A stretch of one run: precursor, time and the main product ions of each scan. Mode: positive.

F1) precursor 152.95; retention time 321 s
mz,intensity
152.95,999
146.97,605
134.96,434
134.94,888
129.70,182
127.83,303
117.81,91
114.74,535
110.01,404

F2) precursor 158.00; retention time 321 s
mz,intensity
152.96,438
143.99,473
143.49,123
142.99,447
142.98,377
142.97,508
135.84,175
134.98,999
134.48,587
133.98,824
125.47,622
125.13,149
125.00,359
124.97,526
117.11,114
116.97,315
116.08,289
115.97,394
108.72,219
106.99,938
106.97,561
104.74,447

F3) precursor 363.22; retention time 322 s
mz,intensity
363.28,95
363.22,999
362.88,95
347.88,93
344.22,102
340.55,97
337.93,95
337.90,115
337.44,113
335.52,102
330.87,95
330.39,100
330.24,111
329.63,95
327.90,110
323.88,98
322.89,91
321.38,95
318.89,91
314.90,111
311.87,123
304.37,95
293.41,110
291.90,95
270.92,91
260.92,95
207.10,182
125.97,89

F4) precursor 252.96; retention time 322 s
mz,intensity
243.44,242
240.94,325
239.93,223
236.95,223
234.95,999
232.93,711
231.93,223
231.45,339
230.93,223
223.93,228
220.94,251
216.94,585
215.96,232
214.92,242
213.91,242
212.92,274
208.85,321
202.94,232
201.94,242
198.93,609
195.92,251
194.96,256
181.16,260
173.93,242
151.14,218
140.91,228
110.39,223
99.62,325

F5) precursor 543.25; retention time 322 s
mz,intensity
543.41,431
527.77,422
514.80,513
514.30,403
511.29,669
506.65,431
498.48,422
487.28,477
485.80,504
477.96,440
474.77,412
467.30,458
466.86,422
464.88,752
448.88,394
446.87,999
433.48,504
390.84,412
371.24,394
360.87,541
351.88,403
343.87,467
332.87,541
330.47,495
329.19,458
311.19,431
259.94,403
115.09,440

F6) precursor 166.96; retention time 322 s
mz,intensity
163.01,162
159.49,405
156.46,180
154.91,315
153.55,432
150.97,441
149.07,414
148.42,477
148.02,270
146.00,405
144.00,342
133.98,513
129.08,180
126.96,423
125.99,999

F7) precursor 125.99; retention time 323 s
mz,intensity
122.24,999

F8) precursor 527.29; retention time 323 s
mz,intensity
527.29,999
524.83,194
515.84,263
509.46,205
500.78,211
496.84,228
485.94,245
474.83,217
473.80,200
451.35,268
451.32,211
439.81,303
437.33,377
436.85,365
436.79,188
433.14,331
417.92,325
416.33,240
412.88,205
403.48,274
352.24,268
351.25,200
329.85,228
323.39,245
295.19,234
285.23,217
284.86,320
262.80,240

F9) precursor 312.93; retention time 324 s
mz,intensity
313.24,213
312.92,550
311.26,194
300.90,254
300.40,194
296.92,217
295.23,208
294.92,999
290.90,213
286.92,227
284.91,213
278.91,227
276.90,462
269.93,222
265.60,328
263.07,278
258.90,370
257.90,282
253.11,222
250.94,231
248.94,190
230.89,231
220.12,287
213.09,254
205.38,245
194.91,208
182.90,222
131.00,194

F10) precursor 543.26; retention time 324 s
mz,intensity
543.26,408
508.01,398
507.50,999
498.63,714
485.17,459
478.41,418
475.29,398
468.26,469
464.88,408
450.83,459
450.34,459
447.87,510
430.35,408
429.86,377
426.83,377
417.30,612
413.66,683
393.83,632
392.83,408
382.83,387
380.90,673
367.24,377
315.38,560
311.19,622
284.13,479
212.93,449
201.01,398
154.90,489

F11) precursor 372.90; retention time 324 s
mz,intensity
361.84,314
355.89,390
354.89,999
354.07,205
342.89,266
336.88,252
335.91,181
333.07,219
330.87,190
327.89,247
321.39,295
319.87,243
316.55,224
314.87,214
313.90,200
313.86,224
300.91,323
284.84,171
284.33,209
282.53,252
277.93,176
261.88,228
258.93,209
254.88,219
214.88,185
201.11,233
180.94,228
172.89,190

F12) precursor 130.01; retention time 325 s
mz,intensity
130.16,684
130.01,737
118.93,280
116.93,316
111.94,543
108.54,999
102.13,912

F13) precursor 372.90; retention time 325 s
mz,intensity
372.90,999
368.88,371
362.37,388
357.89,380
355.88,339
354.88,347
350.53,380
348.93,380
343.38,380
338.91,421
336.88,627
334.39,363
332.87,339
331.55,446
325.86,413
323.22,438
322.88,413
321.90,371
318.89,371
318.86,553
306.87,363
301.35,487
283.35,503
281.90,438
280.90,339
234.00,487
222.41,405
194.92,396

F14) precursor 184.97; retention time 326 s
mz,intensity
184.97,472
175.96,375
164.47,423
163.57,361
162.01,326
161.00,375
159.49,368
154.95,451
144.00,770
142.98,673
141.98,312
140.05,319
140.00,368
138.97,305
137.97,298
136.49,430
134.94,291
133.98,999
129.07,305
125.98,444
125.47,395
120.96,361
118.94,416
116.93,375
106.96,284
101.95,284
98.97,326
97.99,298

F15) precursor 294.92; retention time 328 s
mz,intensity
294.91,777
293.21,684
291.57,564
286.92,490
281.89,509
277.44,537
276.03,509
271.91,472
269.90,629
268.92,462
263.42,546
259.97,472
251.91,999
243.94,453
243.41,527
242.91,481
238.91,555
237.60,620
234.90,564
232.93,444
231.96,472
231.06,407
223.61,407
215.88,407
214.92,500
177.42,564
173.93,426
133.26,416

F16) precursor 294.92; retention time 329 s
mz,intensity
290.40,421
278.86,355
276.91,438
275.98,388
272.44,405
270.92,363
269.92,471
268.93,347
263.90,413
263.57,479
262.91,371
261.91,347
261.40,421
258.89,438
257.97,380
257.24,363
253.54,495
252.41,462
239.93,429
232.93,405
232.84,355
231.42,471
214.92,999
190.88,363
186.94,347
176.93,396
158.93,537
140.92,471

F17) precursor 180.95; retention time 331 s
mz,intensity
181.09,469
180.95,428
179.06,367
178.99,449
177.07,316
174.98,642
170.97,296
167.97,357
166.00,367
162.94,479
159.97,336
158.97,387
157.49,530
156.98,999
156.57,326
155.03,398
152.95,438
151.09,459
149.48,601
148.95,428
139.96,408
134.94,550
133.29,255
123.06,347
122.03,591
111.97,387
97.97,459

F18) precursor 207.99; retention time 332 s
mz,intensity
206.07,346
196.46,368
194.96,229
193.99,380
193.95,279
192.96,251
192.93,279
192.45,240
191.94,268
186.97,240
186.03,290
184.97,921
183.95,324
181.65,363
175.08,223
170.97,296
167.47,335
166.95,296
165.97,229
154.47,301
144.00,508
138.96,218
130.97,251
128.97,229
127.98,218
126.99,223
125.99,999
121.07,296

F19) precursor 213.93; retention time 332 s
mz,intensity
213.91,552
212.00,395
206.46,552
203.45,531
202.09,572
201.09,448
200.95,999
200.89,395
198.11,531
198.00,458
196.01,500
193.45,500
193.00,593
192.94,510
189.13,541
182.94,541
181.49,603
171.97,635
164.97,656
164.47,448
158.93,375
152.95,406
152.93,531
144.00,385
142.98,541
141.47,479
125.99,770
106.32,395

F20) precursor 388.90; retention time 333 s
mz,intensity
389.09,442
368.37,442
364.92,999
364.03,473
360.88,620
359.86,915
356.20,652
355.03,463
350.88,547
350.38,442
347.89,515
346.91,852
346.89,431
346.03,442
331.89,473
331.23,579
329.89,736
325.26,484
315.86,452
309.39,421
306.91,515
299.91,484
283.89,463
274.85,610
272.88,505
243.90,662
190.17,589
155.02,494

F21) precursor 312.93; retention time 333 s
mz,intensity
312.93,424
308.91,616
300.90,302
299.90,482
295.23,679
294.92,796
292.91,290
289.58,290
276.91,999
271.18,279
269.91,354
267.94,285
263.89,302
260.93,418
260.90,360
258.91,285
251.92,296
233.90,285
232.94,366
226.16,290
225.15,302
215.90,378
212.17,279
200.94,296
193.94,279
191.37,285
186.13,337
161.14,302

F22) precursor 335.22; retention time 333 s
mz,intensity
335.26,377
335.21,421
329.88,456
329.34,350
321.39,350
318.35,333
317.94,806
310.91,403
310.89,368
308.91,368
305.88,342
304.93,386
297.24,447
295.92,359
294.92,833
290.91,482
282.88,447
276.91,999
264.43,430
259.90,473
258.89,412
257.13,368
252.40,377
247.54,438
234.89,368
206.87,350
135.24,464
132.20,456

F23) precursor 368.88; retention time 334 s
mz,intensity
368.87,632
367.28,661
363.23,588
354.89,720
346.98,558
346.86,749
336.66,617
330.87,823
329.88,823
321.42,720
320.88,617
320.15,705
318.41,573
317.21,735
316.21,852
311.88,632
307.04,779
291.90,676
281.00,573
272.88,543
268.12,999
266.95,543
266.00,705
262.92,661
237.49,617
204.85,617
151.81,925
105.28,617

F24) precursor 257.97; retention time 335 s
mz,intensity
257.98,368
256.30,335
252.95,999
250.94,234
247.42,315
242.18,225
241.95,277
235.96,445
234.95,650
232.93,392
230.93,454
230.60,186
230.46,268
223.92,229
222.95,186
221.43,249
216.93,258
214.93,263
213.52,277
212.92,196
199.17,201
199.02,205
198.92,349
195.94,220
190.42,277
188.74,186
177.18,191
126.64,249

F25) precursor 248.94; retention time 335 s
mz,intensity
249.11,413
248.94,512
237.13,413
236.85,405
232.43,371
230.94,396
227.44,429
217.93,999
216.95,405
214.92,561
213.92,429
212.92,380
209.94,396
206.45,371
205.95,446
193.94,413
191.92,371
186.92,446
184.96,396
182.94,380
179.42,495
177.76,512
176.43,429
173.93,363
172.96,380
156.42,503
147.53,405
100.94,405

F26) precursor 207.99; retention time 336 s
mz,intensity
207.99,409
203.28,381
192.95,500
192.88,327
191.94,436
190.94,381
185.97,427
185.45,418
184.97,808
175.96,236
175.47,618
174.99,554
169.93,218
167.96,254
166.96,726
166.00,336
164.07,82
162.01,354
158.98,327
157.00,400
156.98,372
148.94,554
138.96,109
125.99,999
120.96,381
119.16,590
104.96,336

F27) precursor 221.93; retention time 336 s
mz,intensity
220.05,257
216.97,580
214.93,263
213.41,263
209.95,485
200.97,257
198.96,718
196.95,347
195.46,239
189.94,299
189.14,245
185.98,365
182.91,293
181.05,263
180.95,999
179.01,269
177.96,329
173.93,413
172.97,323
162.93,251
158.44,353
156.97,341
152.96,269
150.92,329
140.97,353
117.03,287
112.96,311
101.95,239

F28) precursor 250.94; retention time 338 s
mz,intensity
250.97,250
250.93,205
248.94,290
239.94,214
236.46,361
234.95,999
232.93,384
227.94,236
222.45,201
218.96,277
218.62,299
216.94,241
214.92,210
209.95,357
209.43,223
208.94,241
200.94,241
199.93,210
199.42,196
198.93,232
194.94,205
181.92,227
180.09,210
177.92,223
177.40,205
162.94,205
123.70,232
96.63,223

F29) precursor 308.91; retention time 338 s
mz,intensity
309.14,478
302.90,648
298.08,457
292.88,489
291.39,574
288.94,446
288.91,425
286.93,924
281.89,999
281.61,553
274.92,468
273.08,638
269.92,553
268.92,531
263.93,425
260.91,893
253.93,617
250.92,478
246.08,563
241.96,393
237.12,500
235.13,648
234.90,584
231.89,436
230.95,457
176.97,478
157.12,404
144.00,414

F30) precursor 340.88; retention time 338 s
mz,intensity
338.34,330
334.54,532
331.21,367
329.89,999
328.91,522
319.93,358
318.44,550
316.92,385
316.85,477
308.92,376
308.22,605
299.90,358
298.97,467
298.88,467
296.86,367
294.91,376
294.18,312
293.37,403
292.90,861
284.91,403
283.41,412
277.37,376
246.10,330
242.92,339
212.92,980
196.92,477
175.01,412
163.08,394

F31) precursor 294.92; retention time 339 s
mz,intensity
294.91,344
293.18,448
278.88,353
275.98,319
274.91,439
271.64,379
269.92,422
267.93,439
260.91,999
258.91,448
257.98,465
252.13,482
243.98,379
240.88,456
236.92,379
230.92,310
224.42,517
216.93,310
215.95,336
215.88,370
214.92,379
208.87,379
207.94,448
200.94,448
194.95,310
181.13,319
158.93,353
157.02,379

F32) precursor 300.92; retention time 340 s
mz,intensity
301.18,544
299.16,400
291.05,733
275.42,455
262.95,533
260.91,688
258.95,511
253.92,555
248.94,999
245.87,611
241.91,721
236.89,411
235.45,666
230.92,633
229.44,611
225.89,500
213.94,488
212.92,466
210.10,444
204.08,577
197.92,433
194.91,389
188.91,533
186.91,633
186.40,477
174.06,533
147.12,577
129.85,511

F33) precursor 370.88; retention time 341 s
mz,intensity
371.16,744
368.20,408
360.90,540
359.24,398
356.88,459
354.89,999
352.35,530
338.89,418
336.87,459
330.85,560
325.58,581
322.88,387
321.38,520
319.86,510
318.85,387
311.39,612
301.90,449
298.40,489
297.99,571
284.86,438
259.08,591
239.23,387
234.91,449
232.93,418
216.89,438
203.95,510
198.96,398
139.98,693

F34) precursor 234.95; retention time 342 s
mz,intensity
235.13,229
234.95,999
232.93,240
228.37,268
223.92,279
223.44,218
221.16,279
217.93,285
217.51,190
216.94,714
214.92,279
214.73,218
212.96,206
212.92,285
205.46,190
202.93,179
198.93,201
195.92,229
194.96,290
191.92,201
186.94,329
185.90,251
184.97,290
182.93,290
180.92,257
176.94,229
161.94,329
158.93,396

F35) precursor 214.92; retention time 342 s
mz,intensity
214.92,391
203.06,458
202.98,541
201.14,375
197.05,391
194.91,450
194.42,391
194.11,874
191.94,999
187.12,425
185.11,699
185.10,425
182.94,450
180.95,441
174.98,375
173.93,391
173.62,383
171.97,516
171.93,475
167.04,308
164.92,366
158.93,375
156.08,341
155.92,400
152.95,333
150.96,483
108.10,316
101.95,333

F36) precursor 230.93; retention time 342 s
mz,intensity
227.96,366
226.97,475
226.95,435
214.92,752
213.68,326
213.11,406
212.92,999
212.45,455
209.08,336
208.43,435
206.92,475
201.44,554
200.94,524
194.94,554
191.94,761
191.57,435
185.02,317
182.94,465
176.95,366
171.64,465
158.97,514
158.93,554
157.95,544
156.97,435
155.92,495
151.03,376
140.91,307
114.20,465

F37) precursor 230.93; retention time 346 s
mz,intensity
217.93,510
214.92,928
212.92,560
209.95,550
208.96,999
207.97,560
206.11,500
202.94,560
201.94,642
200.94,510
199.13,520
194.91,510
191.94,785
189.10,520
186.92,550
184.08,530
178.12,520
177.63,571
173.94,489
170.96,469
166.93,601
164.92,540
162.01,479
161.96,601
159.61,581
155.92,500
148.97,540
134.01,469

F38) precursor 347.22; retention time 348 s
mz,intensity
347.22,999
343.95,230
339.97,203
327.88,384
326.89,300
322.90,328
321.89,230
318.56,433
312.24,335
307.40,280
305.24,259
303.54,398
300.91,377
296.87,245
290.90,286
284.92,307
284.39,293
282.91,224
281.90,265
261.96,210
258.93,238
254.92,259
254.87,272
246.89,265
246.21,251
238.87,196
179.14,259
175.08,300

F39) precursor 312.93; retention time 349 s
mz,intensity
299.90,351
296.91,531
295.92,276
294.92,999
293.19,296
291.09,276
287.94,365
281.42,317
276.91,455
269.44,386
267.93,276
265.91,324
258.93,310
258.89,420
250.94,420
248.90,289
246.38,331
245.87,475
236.86,358
233.07,276
232.94,269
223.11,269
215.43,317
193.96,455
183.50,296
176.93,393
141.40,269
110.91,303

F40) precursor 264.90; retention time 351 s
mz,intensity
263.12,373
262.95,341
262.64,380
250.93,547
244.97,389
244.94,999
242.95,357
239.46,341
238.44,460
236.93,452
235.93,436
234.94,317
232.42,373
231.43,404
230.93,428
224.06,317
223.44,396
222.93,428
222.42,309
221.98,365
221.95,420
218.94,626
212.93,254
207.10,365
205.42,333
198.96,293
180.80,317
154.92,412

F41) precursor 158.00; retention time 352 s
mz,intensity
158.16,389
158.00,620
152.94,410
145.73,442
143.98,757
143.19,168
142.98,599
141.97,568
136.98,547
135.58,158
135.48,463
134.48,484
133.98,999
133.53,494
127.15,137
125.10,558
125.00,273
116.98,505
116.93,358
115.97,484
111.95,400
109.00,515
107.00,505
106.97,431
105.18,673
104.96,368
97.96,536

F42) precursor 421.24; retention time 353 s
mz,intensity
421.23,999
418.87,408
401.16,365
398.26,365
391.85,382
389.86,348
381.36,356
380.86,391
379.91,452
362.89,400
359.87,400
359.21,521
357.55,469
350.86,408
342.88,365
337.21,417
331.21,339
330.39,573
326.37,382
325.04,478
313.20,348
311.89,348
298.90,426
295.22,356
282.01,460
276.36,434
237.43,339
138.97,356

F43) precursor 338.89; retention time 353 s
mz,intensity
339.22,478
338.90,531
337.10,776
336.93,446
335.23,521
329.89,999
327.89,446
320.89,468
319.98,478
314.93,414
313.93,425
312.93,531
305.89,531
303.03,627
299.74,659
294.92,500
292.16,446
290.90,468
285.89,457
284.03,446
279.91,755
278.41,584
276.89,489
260.92,414
242.90,542
224.64,521
203.39,542
181.54,457

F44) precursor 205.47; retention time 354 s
mz,intensity
203.94,427
202.96,475
202.42,514
200.94,446
198.92,495
198.11,553
193.47,417
193.10,640
192.96,514
192.94,398
187.32,446
184.97,999
184.93,582
184.35,407
183.95,456
183.57,446
182.98,427
174.99,466
168.95,369
167.96,407
166.96,466
159.04,398
156.99,534
147.98,427
138.96,446
131.00,446
125.98,369
112.51,446

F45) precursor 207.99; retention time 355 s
mz,intensity
197.08,311
196.97,411
196.46,428
194.91,403
193.96,554
189.48,411
186.97,395
186.08,386
185.97,613
184.97,999
183.97,361
172.39,302
170.97,428
167.45,378
167.42,411
166.96,403
166.52,420
163.96,428
160.99,437
157.95,856
156.98,327
155.07,386
148.94,512
143.27,319
140.93,353
138.96,294
125.99,311
110.98,487

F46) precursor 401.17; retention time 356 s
mz,intensity
401.17,999
399.22,235
389.12,256
387.86,193
375.53,248
365.17,180
360.38,206
353.85,206
350.88,180
348.85,214
347.17,197
336.89,185
335.87,227
331.40,189
328.89,222
298.65,189
290.47,189
287.14,189
282.84,185
277.90,189
232.98,218
230.95,239
219.03,189
166.05,193
160.96,357
143.91,222
132.40,206
110.98,235

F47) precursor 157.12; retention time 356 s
mz,intensity
157.38,166
156.96,158
143.98,225
142.98,463
142.96,198
138.95,180
136.00,220
134.98,158
134.94,189
133.98,999
130.97,153
125.98,153
125.01,180
124.97,432
116.99,194
116.94,153
106.99,216
106.96,153

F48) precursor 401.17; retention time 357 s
mz,intensity
401.32,168
401.17,999
386.08,221
375.27,261
367.87,190
366.97,230
359.85,230
358.79,155
344.92,256
343.29,270
342.11,234
334.86,208
326.07,168
318.08,159
284.19,199
282.89,239
273.87,243
270.93,177
261.18,172
244.17,212
235.42,199
196.98,172
178.97,256
161.75,177
160.96,371
147.85,212
127.88,181
124.56,155

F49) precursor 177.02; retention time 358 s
mz,intensity
174.98,338
174.98,322
172.47,425
170.97,307
163.96,338
158.97,322
158.01,700
156.96,999
155.97,322
155.08,322
154.98,370
152.96,401
149.14,346
149.06,401
148.02,448
146.45,417
146.10,480
142.98,338
139.96,346
139.00,417
138.95,252
132.38,94
127.00,71
125.07,346
124.28,39
120.09,378
118.96,102
97.97,260

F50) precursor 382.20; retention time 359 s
mz,intensity
382.19,337
381.93,126
365.06,148
364.22,126
351.94,142
350.06,131
349.89,167
349.67,150
347.81,140
347.37,140
346.18,131
338.94,126
335.56,126
313.18,999
312.70,131
310.03,145
298.10,145
275.02,150
262.59,153
262.09,126
251.00,126
241.22,140
233.98,123
196.98,126
177.02,137
145.00,142
118.95,142
97.88,140

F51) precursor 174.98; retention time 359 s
mz,intensity
174.98,711
172.96,98
170.96,201
166.46,217
158.00,195
156.96,999
154.96,277
150.48,288
149.43,54
147.96,201
143.97,244
141.97,152
138.95,391
138.93,212
136.98,157
134.94,201
132.99,282
118.95,250
117.21,136
116.93,244

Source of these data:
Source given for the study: Montastraea annularis
Mass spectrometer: maXis
Method: maXis
Data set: M annularis microbial community isolates
Tags: proteomics
